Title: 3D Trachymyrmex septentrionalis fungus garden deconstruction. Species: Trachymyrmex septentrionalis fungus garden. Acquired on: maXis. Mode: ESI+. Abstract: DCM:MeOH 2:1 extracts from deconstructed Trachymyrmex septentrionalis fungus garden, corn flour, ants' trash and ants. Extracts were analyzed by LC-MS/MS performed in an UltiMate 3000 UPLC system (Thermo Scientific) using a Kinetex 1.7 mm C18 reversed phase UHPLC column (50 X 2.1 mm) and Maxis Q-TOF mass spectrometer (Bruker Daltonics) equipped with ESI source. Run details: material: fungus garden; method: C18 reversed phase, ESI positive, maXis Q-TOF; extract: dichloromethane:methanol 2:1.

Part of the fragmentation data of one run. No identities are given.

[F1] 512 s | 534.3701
strong (>30%): 321.1241 377.1860 433.2490
medium (5-30%): 265.0633 284.3301 322.1249 378.1904 434.2535 489.3091
weak (<5%): 490.3142

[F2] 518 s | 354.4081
strong (>30%): 354.4083
medium (5-30%): 312.3256
weak (<5%): 284.2914 313.3313 314.3312

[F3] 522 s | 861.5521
strong (>30%): 415.1761 471.2356 527.3008
medium (5-30%): 163.1123 259.1727 416.1815 472.2381 528.3038 563.2244 619.2924

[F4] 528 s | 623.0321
strong (>30%): 477.9873 540.0059 623.0335
medium (5-30%): 331.9545 393.9707 413.9758 415.9706 455.9873 475.9933 558.0167

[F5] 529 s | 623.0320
strong (>30%): 477.9891 540.0057 558.0163 623.0308
medium (5-30%): 331.9526 393.9696 413.9766 455.9889 475.9925 541.0076

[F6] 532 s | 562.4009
strong (>30%): 307.1079 363.1709 419.2334
medium (5-30%): 251.0472 308.1117 364.1750 420.2362 475.2977

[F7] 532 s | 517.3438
strong (>30%): 251.0461 307.1079 363.1707
medium (5-30%): 252.0501 253.0417 308.1122 364.1733 419.2401 456.3888 515.4412

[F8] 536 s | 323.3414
strong (>30%): 323.3404
medium (5-30%): 197.0499
weak (<5%): 96.0561 109.0962 125.0167 139.1215 210.1216 218.0594 219.0603 305.1519

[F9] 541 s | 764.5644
strong (>30%): 764.5653
weak (<5%): 184.0763 334.2713 496.3257 575.5068 576.5127 602.5129

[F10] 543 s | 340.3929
strong (>30%): 338.3402 340.3927
medium (5-30%): 320.3298
weak (<5%): 110.0980 270.2797 321.3323

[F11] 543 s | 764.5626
strong (>30%): 764.5645
medium (5-30%): 576.5001
weak (<5%): 127.1493 173.0199 184.0760 185.0453 196.1119 575.5040 623.4913 761.5407

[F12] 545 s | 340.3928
strong (>30%): 338.3399 340.3929
weak (<5%): 95.0870 96.0821 320.3335 321.3336

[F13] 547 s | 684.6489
strong (>30%): 264.2677 282.2779 300.2901 666.6398
medium (5-30%): 252.2664 265.2568 283.2825 318.2977 648.6272 667.6399

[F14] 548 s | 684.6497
strong (>30%): 264.2686 282.2785 300.2878 666.6385
medium (5-30%): 252.2687 265.2537 283.2804 301.2923 648.6219 667.6425

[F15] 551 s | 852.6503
strong (>30%): 163.1118 219.1754 383.2584 489.2968 545.3651 546.3629 601.4255 852.6505
medium (5-30%): 213.0885 477.2996

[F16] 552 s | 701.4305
strong (>30%): 701.4301
weak (<5%): 259.1739 260.1698 600.5061

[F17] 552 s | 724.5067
strong (>30%): 206.1887 511.2626 549.3120 567.3234 568.3300 605.3723 623.3898 624.3907 661.4378 679.4464

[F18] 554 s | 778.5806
strong (>30%): 778.5798
weak (<5%): 184.0738 496.3268 598.5176

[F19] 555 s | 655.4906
strong (>30%): 319.2245 655.4896
medium (5-30%): 261.2222 320.2228 337.2747 338.3755 375.2580 541.2759 597.3085 597.3369

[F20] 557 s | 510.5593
strong (>30%): 356.3873
medium (5-30%): 338.3755 357.3897

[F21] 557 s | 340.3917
strong (>30%): 340.3928
medium (5-30%): 338.3394
weak (<5%): 97.1058 110.0983 126.1034 175.0998 251.2314 296.3272 322.3504 323.1099

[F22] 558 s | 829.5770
strong (>30%): 755.4999 756.5052
medium (5-30%): 687.4377 715.4321 716.4405 717.4538 754.4921 757.5006 773.5127 829.5732

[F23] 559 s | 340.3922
strong (>30%): 340.3933
medium (5-30%): 338.3435
weak (<5%): 100.0736 109.1075 135.1153 150.1367 192.1511 233.2322 284.2988 322.3450

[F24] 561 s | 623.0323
strong (>30%): 477.9870 540.0065 558.0173 623.0322
medium (5-30%): 393.9689 413.9742 455.9875 475.9921 541.0062 620.7034

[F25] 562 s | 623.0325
strong (>30%): 477.9892 540.0066 623.0335
medium (5-30%): 331.9532 393.9656 415.9724 455.9881 475.9937 558.0211 620.7093

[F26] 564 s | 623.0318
strong (>30%): 477.9912 540.0065 558.0165 623.0322
medium (5-30%): 393.9712 413.9756 415.9739 455.9858 475.9921 620.7089

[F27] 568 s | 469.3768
strong (>30%): 104.9721 287.1703 469.3738
medium (5-30%): 125.0989 130.0864 135.1163 212.2403 409.3735 466.5314 467.5366

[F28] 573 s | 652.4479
strong (>30%): 439.2025 495.2645 551.3263 607.3917
medium (5-30%): 383.1398 440.2103 496.2675 497.2708 552.3298 608.3936

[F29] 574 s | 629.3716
strong (>30%): 629.3723
weak (<5%): 497.2660

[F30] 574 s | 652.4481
strong (>30%): 495.2640 496.2691 551.3262
medium (5-30%): 383.1400 439.2032 440.2045 552.3278 607.3882 608.3959
weak (<5%): 553.3352
